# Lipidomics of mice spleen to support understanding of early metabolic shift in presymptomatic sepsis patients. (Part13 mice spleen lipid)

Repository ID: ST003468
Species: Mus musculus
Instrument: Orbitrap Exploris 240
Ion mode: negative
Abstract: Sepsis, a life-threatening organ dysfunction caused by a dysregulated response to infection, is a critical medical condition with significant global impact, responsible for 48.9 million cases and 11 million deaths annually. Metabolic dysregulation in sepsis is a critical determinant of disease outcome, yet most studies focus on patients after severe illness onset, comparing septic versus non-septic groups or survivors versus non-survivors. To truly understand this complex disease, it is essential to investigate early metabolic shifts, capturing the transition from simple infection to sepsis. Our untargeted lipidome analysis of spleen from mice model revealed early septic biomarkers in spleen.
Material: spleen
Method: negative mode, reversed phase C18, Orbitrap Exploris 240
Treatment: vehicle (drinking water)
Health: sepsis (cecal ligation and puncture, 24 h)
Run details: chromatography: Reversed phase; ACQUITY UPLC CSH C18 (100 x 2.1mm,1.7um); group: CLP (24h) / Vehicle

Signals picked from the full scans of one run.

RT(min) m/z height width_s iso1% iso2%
9.20 914.534 4.9e5 13 53 17
9.21 231.932 1.6e5 38 - -
9.24 814.596 6.5e5 12 54 13
9.24 921.150 1.6e5 9 - -
9.27 881.608 2.0e5 19 - -
9.29 210.950 9.1e5 125 - -
9.34 261.892 2.3e5 16 - -
9.36 256.955 7.6e5 127 - -
9.37 299.002 4.1e5 78 - -
9.38 204.974 1.7e5 20 - -
9.39 346.018 2.3e5 48 - -
9.40 877.214 2.1e5 26 89 80
9.41 724.528 7.7e5 22 - -
9.44 698.513 1.3e6 10 41 -
9.44 874.569 2.7e5 14 19 -
9.45 1085.128 1.4e6 11 109 106
9.45 725.532 3.8e5 12 28 -
9.46 934.533 9.9e5 14 - -
9.46 1002.520 5.4e5 15 - -
9.46 940.549 4.8e5 14 59 -
9.46 856.537 3.0e5 15 49 -
9.46 821.565 2.9e5 15 53 -
9.46 796.547 2.4e5 16 45 -
9.46 1064.491 2.3e5 16 51 26
9.46 936.539 1.9e5 13 - -
9.46 1009.550 1.7e5 17 - -
9.48 888.536 2.0e5 16 85 -
9.48 924.506 1.7e5 14 - -
9.49 794.547 5.9e5 14 - -
9.49 995.502 1.8e5 14 62 -
9.50 873.566 9.0e5 15 - -
9.50 935.536 5.2e5 15 - -
9.50 1003.523 2.8e5 15 38 -
9.50 1070.508 2.2e5 16 51 -
9.50 1005.219 2.0e5 8 69 44
9.50 890.251 1.8e5 9 82 39
9.51 1030.115 2.3e5 10 - -
9.51 728.523 1.9e5 9 46 -
9.52 933.214 4.3e5 10 80 100
9.52 655.068 2.3e5 10 54 53
9.53 990.166 1.5e6 8 83 66
9.53 1008.123 1.2e6 12 - -
9.53 890.198 6.0e5 9 83 50
9.53 889.251 2.5e5 8 - -
9.53 1032.121 2.4e5 8 64 -
9.53 996.188 2.3e5 10 63 49
9.53 745.114 2.1e5 10 73 67
9.53 1004.217 2.1e5 10 - -
9.53 1022.094 1.8e5 10 65 59
9.54 875.144 6.4e5 9 85 -
9.54 923.149 6.2e5 12 62 33
9.54 964.072 4.5e5 8 48 38
9.54 1010.121 3.9e5 12 49 33
9.54 203.087 2.6e5 27 - -
9.54 827.628 2.0e5 10 64 -
9.54 1031.118 1.9e5 10 - -
9.55 202.079 8.2e5 29 - -
9.55 889.197 6.6e5 10 - -
9.55 863.163 5.4e5 9 76 64
9.55 966.208 3.4e5 10 - -
9.55 878.143 2.8e5 8 47 22
9.56 943.184 1.5e6 10 90 106
9.57 1007.125 1.3e6 12 - -
9.57 996.095 8.6e5 11 94 109
9.57 977.170 7.8e5 10 70 67
9.57 962.078 7.3e5 9 56 -
9.57 1009.123 7.2e5 13 - -
9.57 960.078 4.6e5 9 84 -
9.57 936.210 2.5e5 10 73 -
9.57 897.153 1.8e5 8 - -
9.57 866.161 1.8e5 11 - -
9.57 849.111 1.7e5 8 82 68
9.58 750.543 1.3e6 12 47 12
9.58 921.150 9.0e5 11 88 -
9.58 970.202 8.1e5 10 82 76
9.58 877.144 4.4e5 12 - -
9.58 440.888 1.8e5 12 - -
9.58 968.110 1.8e5 12 - -
9.59 774.544 7.4e5 10 48 -
9.59 984.222 2.2e5 10 - -
9.59 1018.202 1.8e5 10 - -
9.61 802.127 3.5e5 13 - -
9.61 760.528 3.1e5 8 52 -
9.61 1095.219 3.1e5 9 97 95
9.61 1048.013 2.5e5 10 70 66
9.61 1080.144 2.4e5 9 99 78
9.61 1046.015 2.3e5 6 74 -
9.61 1070.113 2.1e5 7 85 97
9.61 984.041 1.7e5 7 60 42
9.62 595.100 4.2e5 12 - -
9.63 982.226 3.6e5 12 93 -
9.63 1019.200 2.1e5 9 78 -
9.63 1017.202 1.9e5 9 - -
9.64 801.126 4.2e5 12 - -
9.65 492.109 1.7e5 35 - -
9.66 981.226 4.0e5 11 - -
9.67 697.346 1.8e5 7 48 99
9.67 597.099 1.6e5 13 - -
9.68 596.101 2.2e5 12 - -
9.69 599.500 1.5e6 8 42 10
9.69 661.369 9.3e5 8 39 65
9.69 652.473 4.2e5 8 35 -
9.70 671.398 8.3e5 9 52 41
9.70 681.427 4.7e5 8 44 11
9.73 871.580 1.6e5 14 - -
9.74 743.138 4.9e5 11 69 48
9.74 1052.535 3.3e5 12 - -
9.74 845.566 1.9e5 12 - -
9.75 920.496 4.9e5 11 50 -
9.75 593.122 4.4e5 9 53 -
9.75 877.214 3.1e5 8 78 69
9.75 988.484 2.4e5 12 56 -
9.75 926.514 2.2e5 12 55 36
9.76 922.578 1.2e6 11 57 17
9.76 1013.089 7.0e5 8 97 97
9.76 984.549 6.5e5 12 55 19
9.76 461.116 5.5e5 9 38 25
9.76 776.555 2.1e5 15 52 -
9.76 1114.508 1.7e5 14 54 -
9.77 858.526 8.5e5 11 47 -
9.77 844.562 4.1e5 12 - -
9.77 297.047 3.1e5 10 22 19
9.77 507.121 2.2e5 10 44 27
9.77 846.561 2.0e5 11 45 -
9.78 990.566 2.8e5 12 61 -
9.78 1053.539 2.1e5 12 31 -
9.78 906.554 1.9e5 11 - -
9.78 912.549 1.7e5 12 48 58
9.80 992.073 9.0e5 8 80 67
9.80 996.076 6.7e5 11 62 -
9.80 999.074 2.8e5 10 47 -
9.80 1050.151 2.7e5 7 82 80
9.80 1066.072 2.4e5 10 100 78
9.80 967.181 1.8e5 13 75 89
9.81 1042.122 2.6e5 14 - -
9.81 1006.108 2.3e5 8 84 80
9.84 898.577 3.6e5 12 52 15
9.84 1108.024 1.7e5 8 - -
9.85 963.119 1.0e6 9 - -
9.85 965.117 7.9e5 9 - -
9.85 1056.043 6.0e5 10 93 102
9.85 977.151 4.0e5 9 82 72
9.85 1029.158 2.7e5 27 48 22
9.85 816.555 2.4e5 10 - -
9.85 960.548 2.0e5 13 - -
9.85 1070.095 1.8e5 10 - -
9.87 1037.119 6.6e5 10 99 88
9.88 984.041 6.5e5 10 65 66
9.88 982.043 5.9e5 10 84 -
9.89 880.606 1.2e6 10 56 17
9.89 964.119 9.0e5 9 - -
9.89 1071.166 8.8e5 10 104 106
9.89 966.112 5.1e5 12 - -
9.89 1028.160 4.2e5 27 - -
9.89 690.508 3.3e5 10 44 -
9.89 988.044 2.8e5 10 67 52
9.90 1048.012 9.1e5 10 74 59
9.90 1037.982 2.1e5 8 75 74
9.91 1046.013 6.6e5 9 91 -
9.91 1063.135 1.7e5 10 69 -
9.92 976.132 1.7e5 9 - -
9.93 1139.154 3.1e5 9 99 104
9.93 1088.161 2.0e5 5 92 91
9.94 967.109 3.4e5 12 97 63
9.94 736.528 2.7e5 13 52 14
9.94 947.178 2.3e5 17 93 78
9.95 793.553 3.5e5 22 - -
10.02 207.837 4.7e5 34 - -
10.02 205.840 4.6e5 37 - -
10.04 1084.118 2.6e5 11 - -
10.04 255.822 2.2e5 30 - -
10.05 209.834 1.6e5 34 - -
10.06 748.528 7.5e5 11 44 -
10.06 261.892 2.7e5 37 - -
10.08 1021.183 7.4e5 10 66 52
10.08 1019.181 5.3e5 9 92 -
10.08 1097.198 4.0e5 9 90 79
10.08 1082.120 2.6e5 10 90 -
10.08 1046.200 2.2e5 9 86 82
10.09 766.539 2.6e5 11 50 -
10.10 743.138 6.2e5 11 69 53
10.10 983.205 5.3e5 12 95 86
10.11 943.184 1.6e5 10 81 -
10.13 555.384 3.7e5 9 - -
10.13 1053.167 2.6e5 15 104 87
10.13 772.594 2.2e5 10 50 -
10.14 595.101 6.0e5 9 52 39
10.14 1073.095 5.7e5 11 - -
10.14 817.157 2.7e5 10 77 70
10.14 838.598 1.6e5 10 44 -
10.15 970.192 8.5e5 8 41 17
10.15 1079.188 6.0e5 10 97 84
10.15 1028.192 4.7e5 3 89 100
10.15 1103.086 4.5e5 10 - -
10.15 724.528 4.0e5 10 47 -
10.15 1092.058 3.9e5 11 83 74
10.15 1001.172 3.9e5 9 - -
10.15 1129.167 2.9e5 10 59 34
10.15 608.526 2.7e5 9 35 -
10.15 1128.036 2.0e5 11 66 -
10.15 821.565 1.7e5 11 80 43
10.16 803.105 1.0e6 10 75 60
10.16 898.578 9.0e5 11 60 19
10.16 1074.093 6.5e5 12 80 53
10.16 960.549 5.3e5 11 55 19
10.16 1003.170 5.0e5 9 81 54
10.16 1138.063 4.4e5 10 72 65
10.17 1100.088 5.2e5 12 97 -
10.17 966.565 2.8e5 11 54 -
10.17 1013.203 2.5e5 8 55 -
10.17 1011.203 2.2e5 8 - -
10.17 847.581 2.0e5 9 48 -
10.17 1077.091 1.7e5 12 - -
10.18 1007.165 1.2e6 9 87 75
10.18 1072.094 6.2e5 12 - -
10.18 1102.087 6.0e5 10 - -
10.18 1037.118 5.1e5 9 90 53
10.18 1036.117 4.3e5 9 - -
10.18 1002.172 3.8e5 9 - -
10.18 1104.085 3.3e5 10 57 28
10.18 1127.167 3.2e5 10 103 -
10.18 820.562 3.1e5 11 - -
10.18 1136.065 3.0e5 11 90 -
10.18 1090.059 2.6e5 9 101 -
10.18 1012.208 2.3e5 8 - -
10.18 921.150 2.0e5 9 82 80
10.18 888.549 1.9e5 10 50 -
10.20 1028.536 3.3e5 12 49 17
10.20 1011.151 2.2e5 9 - -
10.23 857.610 4.4e5 18 - -
10.25 341.049 2.8e5 53 - -
10.26 856.606 7.8e5 19 - -
10.26 221.842 5.2e5 36 - -
10.26 1061.138 1.8e5 11 - -
10.27 219.845 8.7e5 36 - -
10.27 235.926 5.0e5 12 - -
10.27 215.868 4.5e5 38 - -
10.27 225.897 3.8e5 9 - -
10.27 1208.059 3.6e5 7 81 -
10.27 239.949 3.4e5 10 - -
10.27 217.866 3.1e5 36 - -
10.27 229.921 3.0e5 36 - -
10.27 1207.060 2.8e5 7 - -
10.27 502.138 2.5e5 47 - -
10.27 352.853 2.3e5 3 - -
10.27 263.889 1.8e5 34 - -
10.27 231.917 1.7e5 37 - -
10.28 1139.153 4.1e5 9 88 86
10.28 1088.157 3.1e5 8 79 80
10.29 953.121 4.9e5 12 91 89
10.29 257.819 2.0e5 33 - -
10.30 1206.060 2.5e5 9 - -
10.30 1063.136 2.4e5 10 74 55
10.30 1062.139 1.8e5 10 - -
10.32 1187.134 2.5e5 10 103 89
10.32 1210.060 1.7e5 8 - -
10.33 1198.029 4.9e5 9 84 74
10.33 1196.031 3.5e5 8 93 -
10.33 1188.001 1.8e5 5 61 70
10.36 918.051 3.2e5 5 60 61
10.36 916.053 2.2e5 5 71 -
10.36 310.931 1.9e5 40 - -
10.37 917.186 9.8e5 7 73 63
10.37 926.081 8.5e5 6 71 101
10.37 936.110 6.3e5 8 89 88
10.38 987.047 5.3e5 4 - -
10.38 996.085 4.6e5 7 91 108
10.38 922.079 4.2e5 5 83 107
10.38 774.544 1.8e5 15 - -
10.39 736.528 6.7e5 10 42 -
10.39 988.045 5.9e5 5 70 51
10.39 1006.124 5.4e5 5 83 76
10.39 986.046 4.6e5 5 - -
10.39 977.159 4.0e5 6 85 77
10.40 903.152 5.5e5 6 83 67
10.40 932.107 3.4e5 6 68 85
10.40 1129.108 3.2e5 7 81 -
10.41 1087.127 1.2e6 9 61 32
10.41 1110.106 1.1e6 23 - -
10.41 1141.082 2.5e5 27 - -
10.41 1132.123 2.4e5 15 - -
10.41 1146.084 2.2e5 5 58 -
10.41 440.889 2.0e5 38 - -
10.41 971.203 1.9e5 6 76 -
10.42 943.184 2.6e5 6 95 85
10.42 1102.116 2.1e5 21 - -
10.43 1144.083 3.9e5 9 - -
10.43 762.565 3.6e5 13 - -
10.45 1086.129 1.2e6 8 - -
10.45 1085.128 1.0e6 10 - -
10.45 1120.135 7.6e5 20 - -
10.45 728.108 5.8e5 8 70 46
10.45 1142.085 5.0e5 25 - -
10.45 1113.148 2.8e5 20 - -
10.45 1177.152 2.3e5 16 - -
10.46 727.107 7.7e5 8 - -
10.46 461.116 7.4e5 7 34 22
10.46 1029.142 3.5e5 10 - -
10.46 507.121 3.3e5 8 - -
10.46 1071.144 3.2e5 12 77 -
10.46 1137.144 2.3e5 20 - -
10.46 878.136 1.8e5 5 - -
10.47 1138.245 4.8e5 12 - -
10.47 890.196 3.3e5 8 - -
10.47 791.142 3.2e5 8 50 -
10.47 889.196 2.6e5 11 - -
10.47 1094.442 2.6e5 13 - -
10.47 1131.118 2.6e5 19 - -
10.47 1141.230 2.4e5 18 - -
10.47 1150.121 1.8e5 6 - -
10.48 1021.219 1.0e6 12 46 -
10.48 1175.152 3.8e5 14 - -
10.48 1011.200 3.7e5 10 82 -
10.48 790.145 3.6e5 8 - -
10.48 241.063 2.3e5 9 - -
10.48 671.099 2.1e5 10 - -
10.48 804.197 1.6e5 10 - -
10.49 864.505 4.5e5 12 47 -
10.49 876.146 3.6e5 9 - -
10.49 1060.232 2.8e5 10 - -
10.49 1025.438 2.7e5 10 - -
10.49 1081.174 2.7e5 19 - -
10.49 1048.238 2.6e5 10 - -
10.49 1183.128 2.0e5 7 - -
10.49 911.461 1.9e5 12 - -
10.49 1102.210 1.8e5 16 - -
10.49 1122.173 1.7e5 6 - -
10.49 804.105 1.7e5 6 - -
10.49 829.533 1.6e5 12 - -
10.49 1138.144 1.6e5 7 - -
10.49 1170.117 1.6e5 5 - -
10.50 896.496 1.5e6 12 - -
10.50 1025.109 4.1e5 5 97 -
10.50 1146.198 3.4e5 15 - -
10.50 1069.143 2.8e5 14 - -
10.50 1034.245 2.7e5 9 - -
10.50 954.459 2.2e5 10 - -
10.50 1154.133 2.1e5 9 - -
10.50 763.568 2.1e5 12 - -
10.50 970.501 1.8e5 14 88 -
10.50 256.817 1.7e5 8 - -
10.51 964.484 9.5e5 12 47 20
10.51 902.513 8.1e5 11 49 -
10.51 789.144 5.9e5 7 - -
10.51 1026.443 4.4e5 11 - -
10.51 1147.197 4.1e5 13 48 -
10.51 880.520 2.9e5 11 70 -
10.51 1112.150 2.9e5 14 - -
10.51 201.071 2.3e5 10 - -
10.51 743.183 2.2e5 3 - -
10.51 1073.146 2.1e5 8 - -
10.51 1100.459 2.0e5 13 - -
10.51 1103.118 1.9e5 21 - -
10.51 227.492 1.9e5 11 - -
10.51 1006.245 1.8e5 5 - -
10.51 1108.173 1.7e5 12 107 -
10.51 948.508 1.6e5 11 - -
10.52 225.025 1.4e6 9 - -
10.52 1032.470 3.6e5 10 86 -
10.52 1168.118 3.5e5 18 - -
10.52 1079.172 2.7e5 11 89 -
10.52 980.458 2.4e5 8 - -
10.52 1043.178 2.0e5 12 - -
10.52 750.543 1.8e5 15 - -
10.52 256.567 1.7e5 11 - -
10.53 1053.248 1.5e6 11 61 41
10.53 1137.247 5.5e5 10 - -
10.53 1176.151 4.1e5 15 - -
10.53 886.480 3.0e5 12 40 -
10.53 803.196 2.9e5 9 - -
10.53 850.500 2.8e5 12 - -
10.53 1061.230 2.5e5 11 72 -
10.53 918.487 1.9e5 13 69 -
10.53 928.514 1.8e5 9 - -
10.53 957.464 1.8e5 11 - -
10.53 256.317 1.7e5 9 - -
10.54 389.094 1.1e6 11 27 -
10.54 203.087 9.0e5 11 - -
10.54 897.500 7.1e5 12 42 -
10.54 1164.123 5.4e5 18 - -
10.54 203.074 4.4e5 8 - -
10.54 824.497 4.0e5 12 70 51
10.54 1145.199 3.4e5 14 - -
10.54 1121.135 3.3e5 20 - -
10.54 912.468 2.1e5 12 67 -
10.54 743.095 2.0e5 4 - -
10.54 1045.173 2.0e5 10 - -
10.54 768.500 1.9e5 6 - -
10.54 1178.151 1.8e5 14 - -
10.54 810.526 1.8e5 6 - -
10.54 1123.175 1.6e5 17 - -
10.54 805.194 1.6e5 8 - -
10.55 1050.251 4.9e5 10 - -
10.55 1139.238 4.6e5 14 80 -
10.55 851.511 3.1e5 12 - -
10.55 1027.438 2.5e5 9 - -
10.55 729.177 2.4e5 10 - -
10.55 1070.217 2.3e5 16 - -
10.55 1082.171 1.9e5 13 - -
10.55 1044.177 1.7e5 9 - -
